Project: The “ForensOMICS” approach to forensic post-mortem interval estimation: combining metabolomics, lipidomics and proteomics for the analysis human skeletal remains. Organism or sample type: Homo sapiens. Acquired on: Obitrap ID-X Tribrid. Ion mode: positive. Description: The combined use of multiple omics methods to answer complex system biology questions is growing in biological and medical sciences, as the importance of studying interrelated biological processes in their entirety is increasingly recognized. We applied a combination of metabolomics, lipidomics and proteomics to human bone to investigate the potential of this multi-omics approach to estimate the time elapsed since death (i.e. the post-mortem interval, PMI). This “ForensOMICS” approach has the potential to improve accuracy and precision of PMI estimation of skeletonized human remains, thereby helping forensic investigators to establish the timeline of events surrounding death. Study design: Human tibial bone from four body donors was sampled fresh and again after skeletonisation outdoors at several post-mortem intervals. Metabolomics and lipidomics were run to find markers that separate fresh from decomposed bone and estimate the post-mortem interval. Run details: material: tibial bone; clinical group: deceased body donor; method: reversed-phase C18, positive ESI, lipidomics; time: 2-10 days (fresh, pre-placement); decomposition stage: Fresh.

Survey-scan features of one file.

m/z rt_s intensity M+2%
1081.803 310 1.5e6 -
920.688 310 1.4e6 -
1140.820 310 1.2e6 -
1169.856 310 1.2e6 -
923.639 310 1.1e6 -
834.615 310 1.0e6 -
665.798 310 9.9e5 -
1184.847 310 9.7e5 -
861.670 310 8.4e5 -
571.462 310 8.3e5 -
910.125 310 7.5e5 -
1009.811 310 7.5e5 -
753.975 310 7.0e5 -
615.488 311 1.1e6 -
850.253 313 1.4e6 62
1096.795 313 1.1e6 -
628.552 313 1.1e6 -
1005.780 313 1.0e6 -
878.284 313 9.3e5 70
793.067 313 7.7e5 -
627.540 316 7.9e5 -
670.563 321 2.8e6 20
626.537 321 2.1e6 -
631.492 321 1.0e6 -
647.487 321 9.2e5 -
642.532 322 2.0e6 -
1140.821 323 1.3e6 -
643.535 323 8.1e5 -
654.568 324 3.7e6 13
848.662 324 1.5e6 -
852.657 324 1.4e6 -
1053.772 324 8.9e5 -
666.133 324 8.5e5 -
508.327 324 8.3e5 -
786.610 324 8.2e5 -
601.472 324 7.0e5 -
658.476 324 6.6e5 -
472.438 325 1.9e6 -
1096.795 325 1.5e6 -
887.611 325 1.0e6 -
533.422 325 8.7e5 -
427.380 325 8.6e5 -
851.680 325 7.2e5 -
881.691 325 7.1e5 -
922.697 325 7.0e5 -
716.517 325 6.8e5 -
879.675 325 6.7e5 -
761.551 325 6.6e5 -
686.184 327 3.1e6 49
697.582 327 2.6e6 -
673.502 327 2.3e6 -
714.215 327 1.7e6 49
624.521 327 1.0e6 -
592.503 327 7.9e5 -
1052.767 329 1.9e6 -
790.590 329 1.7e6 -
1037.776 329 1.6e6 -
878.672 329 1.3e6 -
674.506 329 9.5e5 -
773.621 329 7.0e5 -
709.949 329 6.9e5 -
775.988 329 6.5e5 -
591.500 329 2.0e6 -
876.661 329 1.9e6 -
657.508 332 1.8e6 -
431.353 334 2.9e6 -
607.495 334 1.7e6 -
612.762 334 6.6e5 -
680.583 337 4.1e6 13
617.515 337 3.3e6 -
653.556 337 2.9e6 -
836.590 337 2.1e6 -
905.695 337 1.9e6 -
974.730 337 1.6e6 -
770.615 337 1.4e6 -
1184.847 337 1.4e6 -
629.475 337 1.2e6 -
866.099 337 1.2e6 -
659.515 337 1.2e6 -
626.217 337 1.0e6 -
589.484 337 9.8e5 -
583.411 337 9.5e5 -
1003.763 337 9.1e5 -
627.217 337 8.2e5 -
608.498 337 7.5e5 -
590.485 338 6.6e5 -
768.599 340 1.4e6 -
539.386 340 9.9e5 -
753.474 340 6.9e5 -
567.028 340 6.7e5 -
677.560 341 1.3e6 -
1083.792 341 1.4e6 -
604.498 341 1.0e6 -
1061.809 341 9.4e5 -
636.447 343 8.6e5 -
564.431 344 1.3e6 -
509.700 344 8.3e5 -
838.641 345 4.1e6 -
633.510 345 3.1e6 -
866.672 345 2.9e6 -
